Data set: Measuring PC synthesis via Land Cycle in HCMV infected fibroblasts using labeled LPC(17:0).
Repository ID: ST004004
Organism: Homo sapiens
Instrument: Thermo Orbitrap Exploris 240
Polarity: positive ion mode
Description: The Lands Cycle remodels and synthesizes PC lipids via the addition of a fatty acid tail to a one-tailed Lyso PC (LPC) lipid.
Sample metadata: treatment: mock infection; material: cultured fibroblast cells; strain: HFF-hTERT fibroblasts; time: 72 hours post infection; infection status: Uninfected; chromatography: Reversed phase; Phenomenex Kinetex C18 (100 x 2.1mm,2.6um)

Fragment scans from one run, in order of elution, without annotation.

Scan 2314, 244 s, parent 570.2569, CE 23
mz <- c(570.257, 184.073, 202.066, 371.227, 294.287, 314.370, 384.099, 186.947, 322.279, 408.742)
intensity <- c(100, 18, 4, 4, 2, 2, 2, 2, 2, 2)

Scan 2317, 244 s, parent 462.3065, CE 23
mz <- c(70.257, 210.738, 86.032, 68.398, 388.483, 51.122, 57.872, 99.275, 104.799)
intensity <- c(100, 91, 90, 79, 79, 78, 75, 73, 69)

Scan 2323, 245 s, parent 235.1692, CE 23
mz <- c(235.169, 217.195)
intensity <- c(100, 2)

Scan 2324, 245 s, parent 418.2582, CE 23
mz <- c(344.964, 197.018, 50.970, 398.740)
intensity <- c(100, 78, 78, 77)

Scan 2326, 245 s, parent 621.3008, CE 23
mz <- c(621.302, 283.019, 184.074, 441.238, 72.941, 149.997, 474.437, 232.826, 77.894, 170.033)
intensity <- c(100, 28, 26, 18, 10, 10, 10, 10, 9, 9)

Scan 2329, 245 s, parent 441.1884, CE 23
mz <- c(441.189, 428.913, 80.020, 348.900, 103.093, 86.875)
intensity <- c(100, 38, 35, 35, 33, 31)

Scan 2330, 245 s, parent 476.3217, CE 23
mz <- c(202.066, 413.758, 456.151, 107.013, 340.730, 67.080)
intensity <- c(100, 51, 51, 48, 48, 44)

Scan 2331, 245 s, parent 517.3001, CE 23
mz <- c(458.237, 493.909, 103.916, 106.898, 316.996, 217.877, 362.263, 81.879, 180.031, 139.863)
intensity <- c(100, 100, 93, 91, 90, 88, 87, 85, 83, 83)

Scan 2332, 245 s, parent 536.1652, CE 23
mz <- c(299.062, 415.038, 281.050, 503.103, 166.191, 349.127, 168.179)
intensity <- c(100, 46, 41, 32, 24, 24, 21)

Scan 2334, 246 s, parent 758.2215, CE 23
mz <- c(299.062, 429.089, 503.108, 355.070, 415.037, 359.028, 281.051, 239.095, 221.085, 341.018)
intensity <- c(100, 64, 48, 43, 39, 33, 28, 20, 17, 10)

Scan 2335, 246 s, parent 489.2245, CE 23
mz <- c(489.224, 400.986, 447.748, 426.910, 466.154, 67.938)
intensity <- c(100, 7, 5, 5, 5, 4)

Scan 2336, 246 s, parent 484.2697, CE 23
mz <- c(484.274, 463.353, 85.004, 162.968, 144.131)
intensity <- c(100, 25, 20, 19, 18)

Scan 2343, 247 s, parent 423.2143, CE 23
mz <- c(423.212, 202.066, 89.904, 141.087, 325.214, 276.012)
intensity <- c(100, 13, 8, 7, 6, 6)

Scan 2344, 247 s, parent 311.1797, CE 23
mz <- c(202.066, 114.098, 126.121, 96.979, 85.022, 50.950, 51.016, 66.053)
intensity <- c(100, 57, 51, 50, 48, 47, 46, 46)

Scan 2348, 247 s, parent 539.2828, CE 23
mz <- c(539.282, 409.502, 387.066, 71.981)
intensity <- c(100, 4, 3, 3)

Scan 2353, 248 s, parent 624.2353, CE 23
mz <- c(184.073, 96.100, 464.260, 303.923, 312.026)
intensity <- c(100, 28, 25, 24, 22)

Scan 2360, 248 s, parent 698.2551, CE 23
mz <- c(239.095, 369.121, 221.084, 225.042, 375.157, 696.574, 186.112, 123.119, 375.129, 159.847)
intensity <- c(100, 82, 69, 57, 57, 56, 56, 54, 49, 48)

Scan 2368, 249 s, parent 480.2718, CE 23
mz <- c(75.469, 254.483, 241.038, 211.450, 283.037, 140.368, 137.740, 196.421)
intensity <- c(100, 92, 87, 82, 81, 79, 76, 73)

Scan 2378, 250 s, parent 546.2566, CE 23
mz <- c(546.256, 184.073, 167.979, 485.204, 207.998, 185.077, 185.990, 388.881, 153.056, 237.150)
intensity <- c(100, 7, 3, 3, 3, 2, 2, 1, 1, 1)

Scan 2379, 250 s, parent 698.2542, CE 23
mz <- c(161.367, 183.274, 304.164, 339.967, 187.703)
intensity <- c(100, 85, 84, 81, 81)

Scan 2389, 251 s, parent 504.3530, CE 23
mz <- c(102.128, 363.280, 445.233, 277.127, 410.882, 69.977, 290.818, 59.976, 98.859, 140.846)
intensity <- c(100, 67, 54, 52, 49, 47, 44, 43, 43, 42)

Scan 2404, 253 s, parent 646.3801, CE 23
mz <- c(184.073, 445.727, 558.161, 417.180)
intensity <- c(100, 17, 16, 15)

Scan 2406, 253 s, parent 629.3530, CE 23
mz <- c(561.264, 571.258, 247.994, 349.742, 327.976, 108.983, 304.988, 127.038, 248.985, 421.730)
intensity <- c(100, 84, 64, 64, 62, 61, 61, 57, 56, 54)

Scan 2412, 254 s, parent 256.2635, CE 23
mz <- c(256.263)
intensity <- c(100)

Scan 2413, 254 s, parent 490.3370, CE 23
mz <- c(134.936, 63.925, 206.024, 333.085, 115.875, 79.911)
intensity <- c(100, 94, 92, 86, 85, 81)

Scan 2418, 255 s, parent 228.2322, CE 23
mz <- c(228.232, 88.076)
intensity <- c(100, 1)

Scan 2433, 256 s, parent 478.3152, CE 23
mz <- c(337.274, 91.065, 70.059, 309.983, 222.837)
intensity <- c(100, 31, 28, 27, 25)

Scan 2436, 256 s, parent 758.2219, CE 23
mz <- c(299.062, 429.089, 503.107, 415.036, 359.029, 355.070, 281.051, 239.094, 673.317, 149.045)
intensity <- c(100, 64, 58, 44, 41, 37, 24, 21, 17, 10)

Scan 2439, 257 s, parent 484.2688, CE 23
mz <- c(484.275, 133.086, 61.985, 286.871, 58.045)
intensity <- c(100, 15, 14, 14, 13)

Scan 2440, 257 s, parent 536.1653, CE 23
mz <- c(299.062, 415.036, 281.051, 184.073, 503.109, 74.963, 123.036, 515.408)
intensity <- c(100, 98, 76, 59, 48, 36, 36, 35)

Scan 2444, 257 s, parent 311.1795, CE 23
mz <- c(311.180, 91.054, 146.951, 181.101, 137.961)
intensity <- c(100, 95, 66, 56, 51)

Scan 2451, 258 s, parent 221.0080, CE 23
mz <- c(90.977, 165.055, 161.096, 126.905, 150.109, 110.865)
intensity <- c(100, 46, 36, 34, 33, 32)

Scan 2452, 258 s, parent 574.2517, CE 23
mz <- c(574.251, 528.244, 463.222, 184.073, 506.263, 167.980, 472.998, 92.039, 564.347, 170.970)
intensity <- c(100, 10, 6, 6, 3, 2, 2, 2, 2, 2)

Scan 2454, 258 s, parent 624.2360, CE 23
mz <- c(184.073, 185.077, 369.122, 563.148, 178.139, 295.104, 281.010, 434.217, 308.912, 177.786)
intensity <- c(100, 15, 6, 6, 6, 5, 5, 5, 5, 5)

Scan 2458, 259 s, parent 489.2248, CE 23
mz <- c(489.225, 67.986, 158.209, 283.172, 80.072, 246.066, 157.159, 113.868)
intensity <- c(100, 4, 3, 3, 3, 3, 3, 3)

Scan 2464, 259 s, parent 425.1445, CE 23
mz <- c(365.193, 295.008, 249.003, 267.013, 223.024, 281.136, 313.019, 57.070, 221.008, 276.998)
intensity <- c(100, 44, 35, 32, 30, 9, 7, 7, 7, 6)

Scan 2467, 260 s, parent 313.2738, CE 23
mz <- c(313.274, 299.061, 85.101, 57.070, 72.031, 95.086, 281.051, 135.918, 70.087, 57.889)
intensity <- c(100, 8, 6, 5, 5, 5, 5, 5, 4, 4)

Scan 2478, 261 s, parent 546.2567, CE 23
mz <- c(546.256, 184.073, 485.202, 207.998, 185.077, 167.980, 104.107, 291.230, 467.775, 138.943)
intensity <- c(100, 22, 5, 4, 2, 2, 2, 1, 1, 1)

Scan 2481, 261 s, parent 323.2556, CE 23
mz <- c(323.256, 80.901, 312.929, 64.030, 255.223)
intensity <- c(100, 5, 5, 5, 4)

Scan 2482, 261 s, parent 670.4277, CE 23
mz <- c(184.073, 636.424, 614.771, 611.338, 360.953, 173.135, 120.851, 111.050, 139.054)
intensity <- c(100, 61, 16, 16, 14, 14, 14, 14, 13)

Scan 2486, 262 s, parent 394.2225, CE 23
mz <- c(292.110, 88.059, 372.970, 184.092, 203.907)
intensity <- c(100, 88, 86, 77, 75)

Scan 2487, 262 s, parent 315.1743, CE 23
mz <- c(56.438, 55.193, 130.418, 249.575, 54.891, 52.114, 62.469, 59.182)
intensity <- c(100, 87, 86, 83, 78, 76, 75, 75)

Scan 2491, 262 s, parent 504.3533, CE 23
mz <- c(363.287, 299.061, 84.115, 231.088)
intensity <- c(100, 81, 61, 54)

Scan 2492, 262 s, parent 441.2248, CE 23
mz <- c(441.224, 345.783)
intensity <- c(100, 2)

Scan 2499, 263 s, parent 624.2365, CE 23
mz <- c(184.074, 88.978, 421.873, 486.690, 138.960, 463.421)
intensity <- c(100, 32, 31, 30, 28, 27)

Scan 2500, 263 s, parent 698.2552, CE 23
mz <- c(295.103, 184.074, 239.095, 369.121, 111.903, 326.746, 80.109, 213.202, 288.039, 121.889)
intensity <- c(100, 76, 68, 61, 35, 34, 29, 29, 27, 27)

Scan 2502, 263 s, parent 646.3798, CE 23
mz <- c(184.073, 307.383, 319.360, 114.979, 125.040)
intensity <- c(100, 10, 10, 9, 8)

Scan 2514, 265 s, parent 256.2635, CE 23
mz <- c(256.263)
intensity <- c(100)

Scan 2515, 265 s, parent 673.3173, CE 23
mz <- c(673.316, 555.253, 481.180, 599.243, 499.191, 655.308, 453.185, 387.175, 629.325, 556.256)
intensity <- c(100, 28, 16, 6, 3, 3, 2, 1, 1, 1)

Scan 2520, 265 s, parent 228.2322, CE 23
mz <- c(228.232)
intensity <- c(100)

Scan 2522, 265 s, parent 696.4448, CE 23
mz <- c(184.073, 662.439, 535.330, 222.088, 550.014, 474.522, 82.940)
intensity <- c(100, 46, 18, 4, 4, 4, 3)

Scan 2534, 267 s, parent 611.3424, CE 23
mz <- c(356.070, 355.070, 295.009, 313.018, 267.013, 323.077, 357.067, 249.003, 299.062, 184.074)
intensity <- c(100, 81, 44, 38, 22, 19, 16, 16, 16, 13)

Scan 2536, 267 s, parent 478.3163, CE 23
mz <- c(337.275, 87.910, 63.921, 61.971, 137.898, 68.903)
intensity <- c(100, 42, 36, 34, 34, 32)

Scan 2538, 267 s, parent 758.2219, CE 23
mz <- c(299.062, 429.088, 503.107, 355.070, 415.036, 359.028, 673.318, 281.050, 239.095, 225.044)
intensity <- c(100, 59, 50, 37, 34, 29, 24, 24, 18, 13)

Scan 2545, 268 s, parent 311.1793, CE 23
mz <- c(311.180, 105.070, 91.054, 189.028, 61.941, 126.063, 272.811)
intensity <- c(100, 97, 76, 42, 41, 40, 39)

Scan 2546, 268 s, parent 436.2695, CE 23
mz <- c(202.066, 211.952, 271.027, 222.785, 148.975, 104.098, 63.045)
intensity <- c(100, 55, 55, 51, 50, 47, 45)

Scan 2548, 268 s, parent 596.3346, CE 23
mz <- c(184.073, 596.335, 489.478, 185.076, 535.171, 529.113, 247.941, 136.145, 77.063, 84.037)
intensity <- c(100, 6, 5, 4, 4, 4, 4, 4, 4, 4)

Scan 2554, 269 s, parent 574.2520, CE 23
mz <- c(574.251, 528.246, 463.222, 184.073, 506.263, 167.980, 531.204, 297.041, 159.842, 110.042)
intensity <- c(100, 11, 9, 4, 4, 3, 2, 1, 1, 1)

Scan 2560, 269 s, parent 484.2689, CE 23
mz <- c(484.276, 202.066, 467.358, 133.086, 215.195, 244.155, 308.042)
intensity <- c(100, 23, 16, 12, 10, 10, 9)

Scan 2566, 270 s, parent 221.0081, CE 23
mz <- c(90.977, 193.123, 64.939, 221.008, 165.054, 199.042, 92.118, 180.024)
intensity <- c(100, 47, 39, 38, 34, 31, 29, 28)

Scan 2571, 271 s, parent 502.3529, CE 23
mz <- c(459.248, 361.273, 164.008, 149.023, 280.263, 339.289, 299.061, 502.356, 263.237, 120.966)
intensity <- c(100, 89, 46, 41, 21, 20, 18, 17, 14, 12)

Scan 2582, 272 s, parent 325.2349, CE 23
mz <- c(325.235, 299.169, 50.908, 50.976)
intensity <- c(100, 2, 2, 2)

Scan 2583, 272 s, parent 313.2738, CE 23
mz <- c(313.273, 299.061, 57.070, 173.885, 158.937, 85.101, 167.027, 281.051, 290.351, 217.039)
intensity <- c(100, 7, 4, 3, 3, 3, 3, 3, 3, 3)

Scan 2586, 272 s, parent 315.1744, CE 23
mz <- c(221.919, 242.850, 146.958)
intensity <- c(100, 89, 87)

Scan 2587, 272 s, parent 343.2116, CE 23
mz <- c(57.038, 245.992, 271.028)
intensity <- c(100, 88, 78)

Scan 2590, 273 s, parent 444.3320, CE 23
mz <- c(82.769, 50.260, 290.553, 50.234, 55.862, 218.132, 57.518)
intensity <- c(100, 91, 90, 78, 73, 72, 69)

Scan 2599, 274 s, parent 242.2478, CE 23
mz <- c(242.248, 52.030, 54.035, 51.054)
intensity <- c(100, 1, 1, 1)

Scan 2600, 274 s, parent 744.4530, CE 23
mz <- c(102.128, 88.978, 184.074, 130.851, 297.920, 81.973, 538.210, 144.978)
intensity <- c(100, 8, 8, 7, 6, 6, 6, 5)

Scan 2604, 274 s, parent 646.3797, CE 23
mz <- c(184.073, 412.926, 491.804)
intensity <- c(100, 9, 9)

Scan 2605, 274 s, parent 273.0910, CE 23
mz <- c(273.091, 129.018)
intensity <- c(100, 1)

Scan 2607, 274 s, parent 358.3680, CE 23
mz <- c(358.368, 358.069)
intensity <- c(100, 1)

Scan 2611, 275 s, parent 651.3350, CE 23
mz <- c(651.335, 577.261, 184.073, 595.272, 503.188, 185.076, 533.270)
intensity <- c(100, 5, 2, 1, 1, 1, 1)

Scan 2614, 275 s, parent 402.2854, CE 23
mz <- c(202.066, 379.260, 327.322, 269.055, 146.012)
intensity <- c(100, 65, 63, 62, 60)

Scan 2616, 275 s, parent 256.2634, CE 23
mz <- c(256.263)
intensity <- c(100)

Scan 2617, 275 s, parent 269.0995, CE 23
mz <- c(269.099, 157.013, 139.002)
intensity <- c(100, 2, 2)

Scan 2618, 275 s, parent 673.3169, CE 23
mz <- c(673.316, 555.254, 481.181, 599.244, 655.305, 184.073, 499.188, 439.171, 453.186, 146.818)
intensity <- c(100, 25, 19, 6, 3, 2, 2, 1, 1, 1)

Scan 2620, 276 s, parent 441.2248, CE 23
mz <- c(441.225, 162.846, 258.777, 175.964, 378.234, 255.766, 435.892, 205.159, 94.029)
intensity <- c(100, 2, 2, 2, 2, 2, 2, 2, 2)

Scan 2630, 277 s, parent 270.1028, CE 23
mz <- c(270.103, 71.882, 197.895)
intensity <- c(100, 1, 1)

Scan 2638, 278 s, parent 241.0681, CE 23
mz <- c(241.068, 75.924, 79.913)
intensity <- c(100, 49, 48)

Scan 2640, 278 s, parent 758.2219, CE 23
mz <- c(299.062, 429.089, 503.107, 415.036, 355.070, 281.051, 359.029, 239.095, 221.085, 225.043)
intensity <- c(100, 58, 53, 50, 34, 33, 33, 17, 14, 14)

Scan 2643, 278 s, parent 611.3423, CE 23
mz <- c(356.070, 355.070, 313.019, 357.069, 184.073, 221.084, 299.062, 300.061, 202.089, 239.096)
intensity <- c(100, 70, 29, 21, 16, 11, 11, 10, 10, 9)

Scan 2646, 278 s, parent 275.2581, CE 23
mz <- c(202.066)
intensity <- c(100)

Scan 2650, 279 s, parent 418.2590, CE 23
mz <- c(258.721, 121.006, 264.121, 235.850, 55.992, 118.092, 69.924)
intensity <- c(100, 96, 95, 92, 92, 86, 85)

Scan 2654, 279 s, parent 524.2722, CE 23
mz <- c(184.073, 524.272, 185.077, 186.078, 481.232, 463.220, 104.107, 167.980, 506.352, 202.089)
intensity <- c(100, 95, 9, 6, 5, 2, 2, 2, 2, 1)

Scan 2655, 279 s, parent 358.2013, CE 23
mz <- c(202.089)
intensity <- c(100)

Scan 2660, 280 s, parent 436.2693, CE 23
mz <- c(170.113, 121.958, 244.798, 211.824, 129.071)
intensity <- c(100, 96, 87, 82, 80)

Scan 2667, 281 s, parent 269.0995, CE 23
mz <- c(202.066, 202.613, 124.759, 102.126, 72.218, 50.506, 214.085, 210.629, 55.165, 57.239)
intensity <- c(100, 65, 57, 54, 50, 49, 48, 48, 48, 47)

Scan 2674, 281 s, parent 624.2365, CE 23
mz <- c(184.073, 185.077, 444.257, 202.089, 443.252, 283.019, 139.143, 606.126, 225.044, 235.198)
intensity <- c(100, 22, 15, 12, 12, 10, 8, 7, 7, 6)

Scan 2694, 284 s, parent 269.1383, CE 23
mz <- c(269.099)
intensity <- c(100)

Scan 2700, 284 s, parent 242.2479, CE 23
mz <- c(242.248)
intensity <- c(100)

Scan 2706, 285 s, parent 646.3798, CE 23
mz <- c(184.073, 466.238, 295.009, 465.234, 504.186, 261.086, 119.040)
intensity <- c(100, 25, 9, 9, 9, 8, 8)

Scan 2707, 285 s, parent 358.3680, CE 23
mz <- c(358.368, 201.015)
intensity <- c(100, 1)

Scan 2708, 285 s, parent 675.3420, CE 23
mz <- c(184.073, 185.077, 330.994, 358.988, 415.053, 89.060, 242.927, 644.069, 411.300)
intensity <- c(100, 12, 9, 6, 4, 4, 3, 3, 3)

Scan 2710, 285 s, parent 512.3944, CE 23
mz <- c(327.202, 102.128, 133.086, 89.060, 65.990, 77.093, 117.102, 352.834, 88.978, 375.160)
intensity <- c(100, 49, 38, 37, 31, 29, 28, 27, 26, 26)

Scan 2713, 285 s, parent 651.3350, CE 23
mz <- c(651.334, 184.073, 577.262, 595.273, 185.077, 549.266, 521.199)
intensity <- c(100, 5, 3, 2, 1, 1, 1)

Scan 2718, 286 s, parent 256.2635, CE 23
mz <- c(256.263)
intensity <- c(100)

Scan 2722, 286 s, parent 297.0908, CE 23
mz <- c(297.091, 61.042, 123.063, 256.991, 83.908)
intensity <- c(100, 2, 2, 2, 1)

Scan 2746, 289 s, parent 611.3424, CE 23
mz <- c(356.070, 355.070, 313.019, 369.081, 295.009, 416.037, 239.094, 357.068, 299.062, 240.096)
intensity <- c(100, 100, 69, 18, 14, 14, 13, 13, 12, 9)

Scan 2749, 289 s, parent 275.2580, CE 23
mz <- c(202.066, 243.830, 137.945, 211.159)
intensity <- c(100, 50, 44, 42)

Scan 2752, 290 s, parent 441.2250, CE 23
mz <- c(441.225, 162.965, 238.977, 436.199, 298.980, 283.928)
intensity <- c(100, 2, 2, 2, 2, 2)
